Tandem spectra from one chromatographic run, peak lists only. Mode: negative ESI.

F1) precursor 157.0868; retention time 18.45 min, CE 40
[78.959, 100]

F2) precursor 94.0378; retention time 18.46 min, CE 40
[66.035, 11]
[75.990, 4]
[76.970, 46]
[78.959, 17]
[94.038, 100]

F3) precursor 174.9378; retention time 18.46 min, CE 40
[78.959, 42]
[156.946, 100]

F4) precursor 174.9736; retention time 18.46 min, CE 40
[78.959, 43]
[156.946, 100]

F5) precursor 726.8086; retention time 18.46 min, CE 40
[78.959, 8]
[156.946, 14]
[276.889, 8]
[278.868, 19]
[338.858, 19]
[356.858, 38]
[374.871, 100]
[550.833, 25]

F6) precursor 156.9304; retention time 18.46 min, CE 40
[78.959, 100]

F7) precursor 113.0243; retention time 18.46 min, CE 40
[68.996, 100]
[69.034, 3]
[85.030, 5]
[113.024, 5]

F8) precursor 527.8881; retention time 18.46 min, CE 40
[95.940, 47]
[174.956, 100]
[175.959, 41]
[385.279, 38]
[452.411, 45]
[474.120, 35]
[516.095, 48]

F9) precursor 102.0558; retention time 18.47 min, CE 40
[73.029, 47]
[84.899, 12]
[102.056, 100]

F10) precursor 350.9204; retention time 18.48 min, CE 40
[78.959, 20]
[156.946, 76]
[174.957, 100]

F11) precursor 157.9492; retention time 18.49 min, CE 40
[78.959, 100]
[79.963, 10]
[80.963, 6]
[157.949, 92]

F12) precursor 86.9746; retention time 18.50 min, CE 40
[78.959, 100]

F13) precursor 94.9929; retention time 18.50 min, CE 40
[76.970, 100]
[78.959, 49]
[94.991, 35]

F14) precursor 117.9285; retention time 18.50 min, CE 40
[54.919, 1]
[94.980, 1]
[100.926, 25]
[117.929, 100]

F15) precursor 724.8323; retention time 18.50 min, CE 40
[55.007, 3]
[78.959, 9]
[156.946, 64]
[174.956, 100]
[234.074, 4]
[336.868, 6]
[350.919, 9]
[354.881, 5]
[372.899, 39]
[548.862, 4]

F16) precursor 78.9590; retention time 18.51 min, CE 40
[78.919, 1]
[78.959, 100]

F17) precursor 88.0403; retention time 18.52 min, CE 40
[78.959, 100]
[80.963, 95]
[88.040, 83]

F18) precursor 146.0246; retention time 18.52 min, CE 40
[53.282, 3]
[65.606, 3]
[69.245, 3]
[82.212, 3]
[102.056, 6]
[146.025, 100]

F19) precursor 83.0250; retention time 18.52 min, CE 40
[55.019, 12]
[83.025, 100]

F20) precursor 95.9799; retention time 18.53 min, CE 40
[77.969, 100]
[78.959, 67]
[95.980, 41]

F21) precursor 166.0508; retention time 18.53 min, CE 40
[68.996, 19]
[79.957, 52]
[80.965, 3]
[136.053, 5]
[150.009, 4]
[166.054, 100]

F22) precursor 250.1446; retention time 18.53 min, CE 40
[78.959, 23]
[178.052, 11]
[179.059, 4]
[216.851, 12]
[218.118, 3]
[231.874, 34]
[232.875, 3]
[234.114, 3]
[244.856, 6]
[250.145, 100]

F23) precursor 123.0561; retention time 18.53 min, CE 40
[66.035, 11]
[78.959, 23]
[95.014, 16]
[107.037, 10]
[123.056, 100]

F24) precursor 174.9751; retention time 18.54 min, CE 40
[78.959, 38]
[156.946, 100]

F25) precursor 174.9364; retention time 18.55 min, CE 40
[78.959, 42]
[156.946, 100]

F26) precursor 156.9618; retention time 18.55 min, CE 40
[78.959, 100]

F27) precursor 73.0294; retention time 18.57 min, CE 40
[71.013, 1]
[73.029, 100]

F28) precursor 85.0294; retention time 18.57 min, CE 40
[51.873, 7]
[85.029, 100]

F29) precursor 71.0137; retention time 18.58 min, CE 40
[58.538, 7]
[71.014, 100]

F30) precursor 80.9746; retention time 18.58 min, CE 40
[62.964, 6]
[78.959, 92]
[80.975, 100]

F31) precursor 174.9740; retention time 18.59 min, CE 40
[78.959, 43]
[156.946, 100]

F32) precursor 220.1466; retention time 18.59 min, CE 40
[55.036, 1]
[55.044, 1]
[148.053, 7]
[205.123, 27]
[220.147, 100]

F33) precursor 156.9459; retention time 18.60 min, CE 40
[78.959, 100]
[156.946, 85]

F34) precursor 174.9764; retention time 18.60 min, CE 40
[78.959, 42]
[156.946, 100]

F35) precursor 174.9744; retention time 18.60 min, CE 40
[78.959, 42]
[156.946, 100]

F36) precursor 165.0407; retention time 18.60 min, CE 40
[74.991, 8]
[79.957, 14]
[93.001, 3]
[93.035, 4]
[121.029, 37]
[149.009, 100]
[150.032, 4]
[165.041, 20]

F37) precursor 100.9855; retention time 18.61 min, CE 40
[56.995, 100]
[57.034, 79]

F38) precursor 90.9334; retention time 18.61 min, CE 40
[59.967, 6]
[74.991, 100]
[90.933, 7]

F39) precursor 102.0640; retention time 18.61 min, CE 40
[73.029, 38]
[102.064, 100]

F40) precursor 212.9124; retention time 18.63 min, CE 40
[78.959, 100]
[212.913, 18]

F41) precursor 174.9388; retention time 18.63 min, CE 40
[78.959, 40]
[156.946, 100]

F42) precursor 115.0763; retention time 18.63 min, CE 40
[62.671, 3]
[73.029, 5]
[99.926, 100]

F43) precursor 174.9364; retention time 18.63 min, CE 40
[78.959, 41]
[156.946, 100]

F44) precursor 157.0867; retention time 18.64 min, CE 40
[78.959, 100]

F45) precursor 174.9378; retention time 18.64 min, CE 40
[78.959, 40]
[156.946, 100]

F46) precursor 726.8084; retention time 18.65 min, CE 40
[78.959, 8]
[156.945, 11]
[276.889, 7]
[278.869, 19]
[338.857, 19]
[356.858, 37]
[374.870, 100]
[550.833, 20]

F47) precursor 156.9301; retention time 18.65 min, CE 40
[78.959, 100]

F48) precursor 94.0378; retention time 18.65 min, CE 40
[55.022, 1]
[66.035, 11]
[66.043, 2]
[75.990, 3]
[76.970, 40]
[78.959, 17]
[94.038, 100]

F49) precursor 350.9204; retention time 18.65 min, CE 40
[78.959, 21]
[156.946, 80]
[174.957, 100]

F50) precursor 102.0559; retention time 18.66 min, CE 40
[68.939, 14]
[73.029, 56]
[77.877, 12]
[102.056, 100]

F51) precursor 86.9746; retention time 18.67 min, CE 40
[78.959, 100]

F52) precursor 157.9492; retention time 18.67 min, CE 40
[78.959, 100]
[79.963, 7]
[80.963, 6]
[157.949, 76]

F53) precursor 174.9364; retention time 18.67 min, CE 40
[78.959, 44]
[156.946, 100]

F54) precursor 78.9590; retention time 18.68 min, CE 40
[78.918, 1]
[78.959, 100]

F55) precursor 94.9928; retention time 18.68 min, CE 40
[76.970, 100]
[78.959, 49]
[94.991, 37]

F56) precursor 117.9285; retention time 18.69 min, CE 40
[100.926, 20]
[117.929, 100]

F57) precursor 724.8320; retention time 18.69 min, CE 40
[78.959, 12]
[156.946, 68]
[162.065, 4]
[174.957, 100]
[232.274, 5]
[323.156, 4]
[336.869, 5]
[350.919, 10]
[354.880, 5]
[372.900, 38]

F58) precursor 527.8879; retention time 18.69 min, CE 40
[156.945, 49]
[174.957, 100]
[188.215, 53]
[345.175, 57]

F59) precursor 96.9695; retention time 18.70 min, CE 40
[78.959, 100]
[78.966, 14]
[96.969, 18]

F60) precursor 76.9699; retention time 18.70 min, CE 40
[50.870, 1]
[50.964, 1]
[52.151, 1]
[59.985, 14]
[61.964, 2]
[76.970, 100]

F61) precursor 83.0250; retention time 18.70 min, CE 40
[55.018, 5]
[83.025, 100]

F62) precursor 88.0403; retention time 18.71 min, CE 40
[78.959, 100]
[80.963, 84]
[88.040, 98]

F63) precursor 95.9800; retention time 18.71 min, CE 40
[77.970, 100]
[78.959, 61]
[95.980, 35]

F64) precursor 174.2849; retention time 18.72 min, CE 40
[78.959, 41]
[156.946, 100]

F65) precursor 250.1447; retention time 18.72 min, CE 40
[78.959, 28]
[178.051, 12]
[179.059, 3]
[216.851, 15]
[218.118, 3]
[231.874, 33]
[233.194, 4]
[234.114, 5]
[244.856, 6]
[250.145, 100]

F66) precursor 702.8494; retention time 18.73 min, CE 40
[78.959, 7]
[156.946, 60]
[174.957, 100]
[350.921, 43]

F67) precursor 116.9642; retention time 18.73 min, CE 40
[73.029, 9]
[99.926, 100]

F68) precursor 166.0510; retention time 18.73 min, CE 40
[68.996, 18]
[79.957, 52]
[80.965, 4]
[136.053, 4]
[150.009, 4]
[166.054, 100]

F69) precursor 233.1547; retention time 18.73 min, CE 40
[78.959, 16]
[163.950, 2]
[233.155, 100]

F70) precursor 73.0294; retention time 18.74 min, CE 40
[55.950, 1]
[73.029, 100]

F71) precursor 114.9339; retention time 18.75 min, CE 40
[71.050, 40]
[97.931, 24]
[114.934, 100]

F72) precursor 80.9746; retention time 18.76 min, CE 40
[62.964, 5]
[78.959, 91]
[80.975, 100]

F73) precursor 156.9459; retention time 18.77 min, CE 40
[78.959, 100]
[156.946, 90]

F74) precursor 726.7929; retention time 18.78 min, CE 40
[78.959, 7]
[156.946, 9]
[231.065, 3]
[276.889, 7]
[278.868, 16]
[338.857, 19]
[356.859, 35]
[374.871, 100]
[550.834, 21]

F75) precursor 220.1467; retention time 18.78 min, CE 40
[55.044, 1]
[129.095, 1]
[148.053, 8]
[171.174, 1]
[205.123, 30]
[220.147, 100]

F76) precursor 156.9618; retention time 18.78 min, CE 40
[78.959, 100]

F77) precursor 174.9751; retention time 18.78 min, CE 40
[78.959, 44]
[156.946, 100]

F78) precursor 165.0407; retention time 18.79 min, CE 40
[74.991, 7]
[79.957, 13]
[91.022, 4]
[93.001, 4]
[93.034, 3]
[121.029, 40]
[149.009, 100]
[165.041, 20]

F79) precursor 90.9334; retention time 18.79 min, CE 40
[59.967, 6]
[74.991, 100]
[90.933, 7]

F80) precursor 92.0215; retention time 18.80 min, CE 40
[59.967, 7]
[60.966, 6]
[65.014, 15]
[73.910, 3]
[74.991, 32]
[75.990, 100]
[75.994, 14]
[92.020, 19]

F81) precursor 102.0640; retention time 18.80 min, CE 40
[73.030, 34]
[102.064, 100]

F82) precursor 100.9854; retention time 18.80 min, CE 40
[56.996, 66]
[57.034, 100]
[58.014, 45]
[89.892, 43]

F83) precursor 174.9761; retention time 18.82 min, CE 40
[78.959, 42]
[156.946, 100]

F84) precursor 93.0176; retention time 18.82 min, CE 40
[65.040, 32]
[73.011, 50]
[74.991, 100]
[76.987, 56]

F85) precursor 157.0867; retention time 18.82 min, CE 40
[78.959, 100]

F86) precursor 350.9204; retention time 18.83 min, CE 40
[78.959, 18]
[156.946, 75]
[174.957, 100]

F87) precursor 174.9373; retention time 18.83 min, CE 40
[78.959, 39]
[156.946, 100]

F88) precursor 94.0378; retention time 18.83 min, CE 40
[66.035, 13]
[75.990, 4]
[76.970, 37]
[78.959, 17]
[94.038, 100]

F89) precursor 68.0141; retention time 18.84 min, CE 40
[50.003, 50]
[68.014, 100]

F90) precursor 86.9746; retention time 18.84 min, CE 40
[78.959, 100]

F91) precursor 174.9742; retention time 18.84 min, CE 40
[78.959, 42]
[156.946, 100]

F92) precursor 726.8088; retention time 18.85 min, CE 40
[78.959, 6]
[156.946, 10]
[276.888, 7]
[278.868, 18]
[338.857, 24]
[356.858, 38]
[374.871, 100]
[550.833, 20]

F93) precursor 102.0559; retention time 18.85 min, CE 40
[73.029, 55]
[84.045, 13]
[100.040, 14]
[102.056, 100]

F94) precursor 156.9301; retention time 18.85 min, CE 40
[78.959, 100]

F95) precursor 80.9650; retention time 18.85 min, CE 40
[62.964, 5]
[78.959, 100]
[80.965, 91]

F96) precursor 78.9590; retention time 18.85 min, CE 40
[78.919, 1]
[78.959, 100]

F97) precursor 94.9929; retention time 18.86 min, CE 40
[76.970, 100]
[78.959, 44]
[94.991, 31]

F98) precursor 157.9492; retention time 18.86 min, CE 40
[78.959, 100]
[79.963, 10]
[80.963, 7]
[157.950, 77]

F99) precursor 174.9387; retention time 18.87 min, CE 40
[78.959, 42]
[156.946, 100]

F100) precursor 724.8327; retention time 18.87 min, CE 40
[78.959, 14]
[156.946, 61]
[164.120, 5]
[174.957, 100]
[247.758, 4]
[336.869, 5]
[350.921, 12]
[354.880, 5]
[372.901, 30]
[548.857, 6]

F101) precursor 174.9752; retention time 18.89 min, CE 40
[78.959, 43]
[156.946, 100]

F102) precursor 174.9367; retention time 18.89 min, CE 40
[78.959, 41]
[156.946, 100]

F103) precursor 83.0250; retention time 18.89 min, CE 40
[55.019, 7]
[83.025, 100]

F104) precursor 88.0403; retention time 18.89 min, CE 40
[78.959, 100]
[80.963, 100]
[88.040, 97]

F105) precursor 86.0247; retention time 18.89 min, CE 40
[76.901, 8]
[78.959, 100]
[86.025, 35]

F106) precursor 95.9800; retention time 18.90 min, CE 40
[68.014, 5]
[77.970, 100]
[78.959, 66]
[95.980, 39]

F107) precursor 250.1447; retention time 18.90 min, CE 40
[78.959, 28]
[178.050, 10]
[179.058, 3]
[216.851, 16]
[231.874, 28]
[233.055, 3]
[233.077, 3]
[234.116, 3]
[244.857, 6]
[250.145, 100]

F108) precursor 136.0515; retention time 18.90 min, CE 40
[92.929, 9]
[93.034, 11]
[108.021, 13]
[109.942, 100]
[129.144, 10]
[136.050, 24]

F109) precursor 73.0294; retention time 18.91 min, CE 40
[72.993, 3]
[73.029, 100]

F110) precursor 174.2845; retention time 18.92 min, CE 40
[78.959, 41]
[156.946, 100]

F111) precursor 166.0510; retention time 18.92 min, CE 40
[68.996, 21]
[79.957, 52]
[80.965, 4]
[136.053, 5]
[150.009, 4]
[166.054, 100]

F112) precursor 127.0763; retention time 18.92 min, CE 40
[78.008, 13]
[127.076, 100]

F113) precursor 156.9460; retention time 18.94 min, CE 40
[78.959, 100]
[156.946, 89]

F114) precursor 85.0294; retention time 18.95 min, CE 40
[72.217, 8]
[85.029, 100]

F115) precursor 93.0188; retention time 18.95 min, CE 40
[65.040, 31]
[73.012, 54]
[74.991, 100]
[76.988, 79]

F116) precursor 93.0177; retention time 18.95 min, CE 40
[65.039, 24]
[73.011, 47]
[74.991, 100]
[76.988, 54]

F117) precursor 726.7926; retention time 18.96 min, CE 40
[78.959, 7]
[156.946, 10]
[174.957, 3]
[276.889, 9]
[278.868, 17]
[338.857, 17]
[356.858, 32]
[374.871, 100]
[550.833, 22]

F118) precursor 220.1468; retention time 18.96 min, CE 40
[55.044, 1]
[55.047, 1]
[76.924, 1]
[82.011, 1]
[148.053, 5]
[177.027, 1]
[205.123, 27]
[220.147, 100]

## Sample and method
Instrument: Thermo Q Exactive HF-X Orbitrap
Preparation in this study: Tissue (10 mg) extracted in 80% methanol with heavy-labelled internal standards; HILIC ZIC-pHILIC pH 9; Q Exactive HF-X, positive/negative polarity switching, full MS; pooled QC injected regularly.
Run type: pooled QC
Method: data-dependent MS/MS, negative mode
Sample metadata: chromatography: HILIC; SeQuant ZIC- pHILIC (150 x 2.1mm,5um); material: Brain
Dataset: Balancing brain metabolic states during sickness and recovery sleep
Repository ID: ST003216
